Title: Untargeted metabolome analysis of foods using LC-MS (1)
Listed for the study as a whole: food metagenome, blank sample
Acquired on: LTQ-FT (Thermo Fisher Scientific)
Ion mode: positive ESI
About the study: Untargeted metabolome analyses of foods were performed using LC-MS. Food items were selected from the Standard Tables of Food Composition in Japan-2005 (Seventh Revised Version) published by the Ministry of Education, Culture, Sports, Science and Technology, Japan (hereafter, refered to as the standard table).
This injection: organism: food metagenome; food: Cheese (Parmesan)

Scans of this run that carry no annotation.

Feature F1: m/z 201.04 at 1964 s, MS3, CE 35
128.9755 100
183.2238 4

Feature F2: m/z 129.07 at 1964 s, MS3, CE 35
83.9305 100
100.8928 9

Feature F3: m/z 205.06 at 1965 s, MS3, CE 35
188.1048 100

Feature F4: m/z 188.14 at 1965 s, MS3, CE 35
144.1965 9
146.0786 100
159.9322 6
169.9202 7

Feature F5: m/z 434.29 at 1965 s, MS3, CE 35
263.1612 100
312.5682 7
321.3573 28
337.2091 7
355.3351 6
360.8896 22
382.3022 6
400.2986 5
411.2508 28
425.4917 47

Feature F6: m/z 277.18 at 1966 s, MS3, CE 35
84.0097 5
129.0753 100
166.0330 16
231.0617 88
249.4062 4
259.1090 68

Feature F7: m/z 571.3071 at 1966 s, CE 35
213.0367 4
230.1538 100
329.2616 13
342.2585 4
553.2875 13

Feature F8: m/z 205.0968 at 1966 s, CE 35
188.0416 100

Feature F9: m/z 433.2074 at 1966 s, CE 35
188.1129 28
204.9873 100
247.0982 4
316.0354 5
336.3796 4
415.2474 4

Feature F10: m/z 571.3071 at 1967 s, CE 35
213.1143 5
230.0903 100
231.0906 15
329.2929 6
342.1475 4
553.1507 16
554.2722 8

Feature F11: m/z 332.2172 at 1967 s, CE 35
129.0359 26
201.1307 100
219.0832 16
296.3085 14
314.2442 13
315.3033 6

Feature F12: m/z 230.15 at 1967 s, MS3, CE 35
69.8729 4
116.0533 4
133.0325 31
212.0891 9
213.1367 100

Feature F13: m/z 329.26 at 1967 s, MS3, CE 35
129.3372 13
133.0072 23
169.0367 14
196.9675 71
230.1268 100
312.3659 23

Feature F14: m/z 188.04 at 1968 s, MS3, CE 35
144.0323 11
145.9637 100
169.9811 3

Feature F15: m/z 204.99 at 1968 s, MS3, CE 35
188.0901 100

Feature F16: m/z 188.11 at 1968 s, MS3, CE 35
144.0428 12
146.0259 100

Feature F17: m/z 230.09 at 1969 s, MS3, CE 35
70.0005 9
115.9345 8
133.0034 26
212.1067 9
213.1179 100

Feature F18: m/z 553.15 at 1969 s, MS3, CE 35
213.0380 5
230.1831 100
329.2887 5
342.3010 3

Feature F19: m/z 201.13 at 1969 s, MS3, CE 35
129.0487 100
183.0490 4

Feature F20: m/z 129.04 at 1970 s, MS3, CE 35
83.9097 100
101.0464 18

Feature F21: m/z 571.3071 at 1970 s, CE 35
213.1893 5
230.0850 100
329.3167 8
553.1940 14

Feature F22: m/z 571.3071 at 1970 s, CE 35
213.2054 4
230.0896 100
231.1842 18
329.2750 9
553.2209 17
554.3493 6

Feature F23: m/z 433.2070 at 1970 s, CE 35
146.0804 3
188.0039 32
205.0594 100
229.0994 3
246.9648 3
316.1498 3
415.2701 4

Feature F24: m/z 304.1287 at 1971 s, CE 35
109.9785 7
156.0361 47
258.1120 100
286.0861 68

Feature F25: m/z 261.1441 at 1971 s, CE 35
86.0272 15
131.9461 100
198.0801 8
243.0997 20
244.1165 48
252.7645 4

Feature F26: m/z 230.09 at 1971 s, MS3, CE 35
69.9751 6
115.9931 8
132.9886 27
212.1996 19
213.0344 100

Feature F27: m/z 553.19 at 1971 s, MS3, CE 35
213.3337 7
230.2049 100
329.4235 4
525.6933 4

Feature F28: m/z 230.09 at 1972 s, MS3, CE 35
69.9792 6
116.0338 6
132.9247 23
212.2147 13
213.1214 100

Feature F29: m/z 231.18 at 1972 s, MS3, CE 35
115.9849 12
133.0257 12
134.0115 13
185.1175 4
213.1042 14
214.1497 100

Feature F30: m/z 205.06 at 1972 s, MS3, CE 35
188.0223 100

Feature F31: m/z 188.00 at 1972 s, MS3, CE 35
144.0753 9
146.1077 100
159.9420 9

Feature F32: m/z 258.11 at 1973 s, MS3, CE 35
110.0502 100
213.0694 89
241.0662 7

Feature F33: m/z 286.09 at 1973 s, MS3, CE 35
258.1653 100

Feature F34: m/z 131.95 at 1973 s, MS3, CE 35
85.8740 100

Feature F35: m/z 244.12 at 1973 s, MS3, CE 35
169.0498 5
198.0562 100
215.9791 7

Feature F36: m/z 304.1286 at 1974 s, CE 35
109.9703 7
156.0518 50
258.1094 100
286.0826 65

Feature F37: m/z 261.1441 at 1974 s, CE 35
85.9693 14
132.0281 100
198.1705 7
243.0873 19
244.1405 39

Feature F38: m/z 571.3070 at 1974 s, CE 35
212.9552 5
230.1096 100
231.1827 9
329.2634 10
553.2642 17
554.2714 6

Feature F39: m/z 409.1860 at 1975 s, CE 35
188.0344 30
204.9450 100
390.8635 5
392.0153 5
397.8511 3
400.3257 13

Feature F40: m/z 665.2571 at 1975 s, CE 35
279.0176 7
314.1261 8
442.9167 5
461.2059 100
599.0923 5
653.4260 4

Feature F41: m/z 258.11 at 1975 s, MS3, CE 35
109.9818 100
213.0231 94
241.1328 4

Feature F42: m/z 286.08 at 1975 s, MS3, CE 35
258.1736 100

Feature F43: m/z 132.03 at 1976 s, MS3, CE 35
85.9895 100

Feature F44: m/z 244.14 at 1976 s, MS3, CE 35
169.0064 9
198.1134 100
216.0122 3

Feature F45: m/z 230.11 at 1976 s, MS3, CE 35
70.0042 6
115.9505 11
132.9367 21
212.3947 20
213.0407 100

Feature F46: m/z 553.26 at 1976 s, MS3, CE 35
212.8956 43
230.1938 100
421.3315 23

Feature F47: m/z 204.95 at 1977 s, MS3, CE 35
187.9868 100

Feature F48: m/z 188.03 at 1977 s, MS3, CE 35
142.2495 5
144.1429 9
146.0361 100
159.9573 7

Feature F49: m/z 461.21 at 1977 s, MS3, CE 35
148.0284 31
261.2882 19
279.0638 100
314.2061 67
414.7863 6
443.1859 39
444.0772 7

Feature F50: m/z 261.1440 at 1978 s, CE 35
86.0064 11
131.9397 100
198.1181 8
243.0579 15
244.1765 35

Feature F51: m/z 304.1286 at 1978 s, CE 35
109.9934 8
156.0369 57
258.1150 100
286.0920 73

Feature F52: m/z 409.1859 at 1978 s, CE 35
187.9969 25
205.0074 100

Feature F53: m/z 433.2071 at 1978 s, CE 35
146.1718 8
188.0961 48
189.0579 22
204.9216 100
205.9853 92
229.2174 5
262.8990 5
316.2314 11
321.3134 3
416.4306 5

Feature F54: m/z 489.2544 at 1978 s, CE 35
227.0892 6
244.9638 6
261.1505 100
342.3143 5
357.3206 5
385.4351 10
422.4924 18
444.7840 10
453.3394 7
471.2900 6

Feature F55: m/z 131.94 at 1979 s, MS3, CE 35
86.0051 100

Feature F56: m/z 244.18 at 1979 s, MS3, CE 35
169.1460 6
198.1124 100
215.8521 3

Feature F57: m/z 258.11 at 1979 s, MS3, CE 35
110.0085 100
213.2003 69
240.9901 4

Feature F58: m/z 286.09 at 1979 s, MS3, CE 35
258.0883 100

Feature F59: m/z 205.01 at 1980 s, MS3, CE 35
188.0249 100

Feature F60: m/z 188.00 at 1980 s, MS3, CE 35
144.0917 6
145.9456 100
170.1299 3

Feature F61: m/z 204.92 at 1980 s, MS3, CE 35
188.1421 100

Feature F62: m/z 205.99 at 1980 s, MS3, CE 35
189.1143 100

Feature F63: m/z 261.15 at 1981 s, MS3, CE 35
85.9349 6
131.9325 100
198.1276 9
242.8895 7
243.4977 8
244.3586 22

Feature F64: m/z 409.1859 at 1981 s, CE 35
188.0982 23
205.0670 100

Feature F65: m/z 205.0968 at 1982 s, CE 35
188.0140 4
189.0066 100

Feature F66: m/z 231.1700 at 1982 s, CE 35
71.9825 100
86.0604 5
131.9614 59
185.0271 63
202.8190 7
213.1294 83

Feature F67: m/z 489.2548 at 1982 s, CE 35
244.3003 15
261.1797 100
313.0895 5
341.2903 4
417.2522 8
445.1858 3
471.0879 12
473.3996 5

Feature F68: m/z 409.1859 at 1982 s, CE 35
188.0890 35
189.1322 12
205.0744 100
206.0417 94

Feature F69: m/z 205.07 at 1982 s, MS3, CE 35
188.0212 100

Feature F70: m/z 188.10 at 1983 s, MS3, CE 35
144.0736 12
146.0874 100
170.0176 3

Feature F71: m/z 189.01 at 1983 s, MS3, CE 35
145.0239 9
145.9892 21
146.9599 100
171.0164 5

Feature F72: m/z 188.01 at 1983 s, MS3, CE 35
142.0473 3
144.0334 4
146.0157 100

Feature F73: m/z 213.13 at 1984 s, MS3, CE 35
185.0271 100

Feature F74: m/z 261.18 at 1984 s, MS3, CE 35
85.8844 13
131.9317 100
214.9184 14
220.1154 6
243.0526 8
244.2411 40

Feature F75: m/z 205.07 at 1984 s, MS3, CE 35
188.0803 100

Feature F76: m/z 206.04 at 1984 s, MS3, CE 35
189.1037 100

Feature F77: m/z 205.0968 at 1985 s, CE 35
188.3354 7
189.0398 100

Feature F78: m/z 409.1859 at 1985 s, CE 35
188.0099 24
189.1402 28
204.9800 100
205.9919 96

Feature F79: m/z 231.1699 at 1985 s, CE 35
71.9444 100
85.9736 3
132.0153 66
185.0598 71
202.7655 10
213.0235 59

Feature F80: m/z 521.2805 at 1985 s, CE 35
244.2332 9
261.1772 100
503.3285 7
512.9109 3

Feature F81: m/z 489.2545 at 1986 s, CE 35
185.8587 3
205.2022 5
244.1333 18
261.1836 100
427.4123 4
443.2554 8
445.5389 4
471.2489 12

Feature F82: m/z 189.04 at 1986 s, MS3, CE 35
145.0426 10
145.9687 19
146.9435 100
170.9596 4

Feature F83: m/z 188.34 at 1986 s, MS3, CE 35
144.0961 5
145.0164 7
145.9995 51
147.0257 100
171.0946 3

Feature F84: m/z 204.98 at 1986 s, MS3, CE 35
188.1093 100

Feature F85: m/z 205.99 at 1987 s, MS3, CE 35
189.0062 100

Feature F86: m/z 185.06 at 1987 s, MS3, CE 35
71.9290 52
85.9724 100
157.1902 6

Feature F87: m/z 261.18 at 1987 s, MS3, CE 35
129.9548 5
132.0715 100
198.0032 13
244.1138 14

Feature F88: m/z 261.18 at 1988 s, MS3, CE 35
86.0767 7
132.0783 84
243.0176 16
244.3096 100

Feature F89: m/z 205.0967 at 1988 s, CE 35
188.0212 100

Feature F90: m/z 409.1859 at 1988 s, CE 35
188.0356 18
189.0038 22
204.9801 89
206.0736 100

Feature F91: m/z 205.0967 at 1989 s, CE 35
188.9646 100

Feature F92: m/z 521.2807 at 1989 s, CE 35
261.1404 100
387.3819 4
450.2887 4
483.7498 3
489.9720 4

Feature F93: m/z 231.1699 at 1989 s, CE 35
71.9798 100
132.0479 69
185.0962 65
202.9528 6
212.9943 86

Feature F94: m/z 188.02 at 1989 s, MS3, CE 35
144.0383 10
146.0529 100
170.0023 4

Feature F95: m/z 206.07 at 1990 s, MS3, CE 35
189.0434 100

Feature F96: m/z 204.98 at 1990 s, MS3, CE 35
188.0587 100

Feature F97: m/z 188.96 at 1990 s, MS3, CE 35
145.0951 12
146.0936 24
146.9542 100
171.1019 6

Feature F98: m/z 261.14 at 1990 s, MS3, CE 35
86.0293 12
132.0303 100
148.1368 3
198.2399 8
243.1946 10
244.2612 36

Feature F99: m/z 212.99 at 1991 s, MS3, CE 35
184.9763 100

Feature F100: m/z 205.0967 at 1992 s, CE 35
188.0194 100
